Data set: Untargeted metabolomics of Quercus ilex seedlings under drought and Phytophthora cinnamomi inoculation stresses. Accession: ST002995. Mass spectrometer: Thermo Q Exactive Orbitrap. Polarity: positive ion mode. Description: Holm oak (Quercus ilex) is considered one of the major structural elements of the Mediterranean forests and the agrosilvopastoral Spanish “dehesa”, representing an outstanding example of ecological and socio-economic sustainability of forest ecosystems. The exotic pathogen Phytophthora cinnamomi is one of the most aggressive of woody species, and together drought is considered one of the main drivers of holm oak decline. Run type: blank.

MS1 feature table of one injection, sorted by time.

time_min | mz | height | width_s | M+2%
5.58 | 153.0543 | 4.8e5 | 3 | -
5.58 | 116.9899 | 2.1e5 | 7 | -
5.59 | 223.1299 | 2.6e5 | 11 | -
5.60 | 191.1037 | 2.4e5 | 10 | -
5.61 | 153.0544 | 4.1e5 | 5 | -
5.63 | 127.0750 | 3.7e5 | 3 | -
5.67 | 148.9758 | 3.1e5 | 18 | -
5.69 | 103.0752 | 1.2e6 | 92 | -
5.69 | 219.1377 | 2.2e5 | 5 | -
5.70 | 608.3844 | 3.0e5 | 2 | -
5.70 | 127.0751 | 3.3e5 | 4 | -
5.70 | 163.9836 | 2.9e5 | 35 | -
5.73 | 149.0230 | 5.6e5 | 55 | -
5.73 | 153.0544 | 4.1e5 | 4 | -
5.74 | 127.0749 | 3.4e5 | 2 | -
5.76 | 162.9912 | 2.0e6 | 136 | -
5.77 | 153.0544 | 3.9e5 | 3 | -
5.77 | 215.0699 | 5.1e5 | 6 | -
5.77 | 237.0519 | 2.2e5 | 6 | -
5.79 | 98.9872 | 2.3e5 | 16 | -
5.79 | 175.0962 | 4.5e5 | 7 | -
5.80 | 197.0780 | 6.3e5 | 7 | -
5.80 | 127.0751 | 3.2e5 | 7 | -
5.84 | 125.0959 | 6.0e5 | 14 | -
5.84 | 227.9743 | 2.3e5 | 240 | -
5.85 | 185.1143 | 1.1e6 | 7 | -
5.85 | 153.0544 | 3.8e5 | 3 | -
5.85 | 337.7000 | 2.4e5 | 3 | -
5.85 | 335.2223 | 2.6e5 | 2 | -
5.86 | 163.1326 | 5.9e5 | 8 | -
5.86 | 101.0959 | 1.2e6 | 91 | -
5.92 | 162.9912 | 2.1e6 | 14 | -
5.93 | 201.0884 | 2.2e5 | 7 | -
5.93 | 223.0934 | 2.1e5 | 7 | -
5.94 | 123.1166 | 4.5e5 | 8 | -
5.94 | 169.1221 | 2.9e5 | 45 | -
5.94 | 148.9757 | 2.9e5 | 3 | -
5.94 | 183.0777 | 2.7e5 | 5 | -
5.96 | 161.0959 | 7.7e5 | 9 | -
5.96 | 127.0751 | 3.4e5 | 9 | -
5.97 | 98.9862 | 2.2e5 | 7 | -
5.98 | 137.0248 | 2.3e5 | 40 | -
5.98 | 177.0544 | 2.3e5 | 5 | -
5.99 | 153.0544 | 4.0e5 | 6 | -
5.99 | 148.9757 | 2.8e5 | 4 | -
5.99 | 357.2353 | 2.1e5 | 1 | -
5.99 | 171.1488 | 5.4e5 | 498 | -
6.01 | 173.9811 | 2.1e5 | 4 | -
6.02 | 83.0853 | 1.5e6 | 74 | -
6.02 | 223.1300 | 5.1e5 | 9 | -
6.02 | 191.1037 | 2.8e5 | 13 | -
6.03 | 162.9912 | 1.9e6 | 3 | -
6.03 | 109.0646 | 3.1e5 | 23 | -
6.04 | 153.0544 | 4.0e5 | 4 | -
6.04 | 148.9756 | 2.3e5 | 4 | -
6.08 | 118.9821 | 2.3e5 | 15 | -
6.10 | 237.1093 | 2.1e5 | 11 | -
6.10 | 162.9913 | 2.2e6 | 4 | -
6.10 | 255.1199 | 2.8e5 | 6 | -
6.11 | 153.0544 | 3.7e5 | 4 | -
6.11 | 148.9758 | 3.3e5 | 6 | -
6.17 | 153.0544 | 3.7e5 | 3 | -
6.17 | 162.9913 | 2.1e6 | 6 | -
6.20 | 311.1461 | 2.1e5 | 3 | -
6.20 | 189.1119 | 2.8e5 | 4 | -
6.21 | 206.1385 | 3.7e5 | 4 | -
6.21 | 211.0938 | 1.8e6 | 4 | -
6.21 | 217.1432 | 7.7e5 | 4 | -
6.21 | 203.1275 | 4.2e5 | 5 | -
6.21 | 127.0752 | 3.1e5 | 14 | -
6.21 | 171.1017 | 2.8e5 | 11 | -
6.21 | 163.9833 | 2.4e5 | 16 | -
6.22 | 173.9810 | 2.1e5 | 3 | -
6.22 | 153.0543 | 3.2e5 | 2 | -
6.22 | 185.1171 | 2.2e5 | 6 | -
6.22 | 229.1406 | 2.1e5 | 4 | -
6.24 | 109.0646 | 2.7e5 | 5 | -
6.24 | 217.0469 | 2.4e5 | 6 | -
6.25 | 153.0543 | 3.6e5 | 2 | -
6.25 | 148.9757 | 2.6e5 | 6 | -
6.25 | 98.9855 | 2.1e5 | 2 | -
6.26 | 163.0388 | 4.7e5 | 14 | -
6.26 | 162.9913 | 2.1e6 | 6 | -
6.27 | 227.1247 | 4.2e5 | 5 | -
6.27 | 195.0986 | 3.7e5 | 6 | -
6.28 | 127.0750 | 2.9e5 | 3 | -
6.28 | 172.1329 | 2.3e5 | 7 | -
6.29 | 174.1850 | 2.3e5 | 3 | -
6.30 | 148.9757 | 2.4e5 | 3 | -
6.30 | 102.9701 | 1.7e6 | 10 | -
6.31 | 162.9913 | 2.1e6 | 2 | -
6.34 | 213.1454 | 2.5e5 | 4 | -
6.34 | 149.0170 | 2.1e5 | 60 | -
6.34 | 153.0544 | 3.6e5 | 6 | -
6.35 | 195.1019 | 5.7e5 | 5 | -
6.35 | 249.1094 | 3.7e5 | 5 | -
6.36 | 148.9758 | 2.6e5 | 11 | -
6.37 | 127.0751 | 2.8e5 | 3 | -
6.38 | 153.0543 | 3.2e5 | 1 | -
6.40 | 109.0646 | 3.2e5 | 8 | -
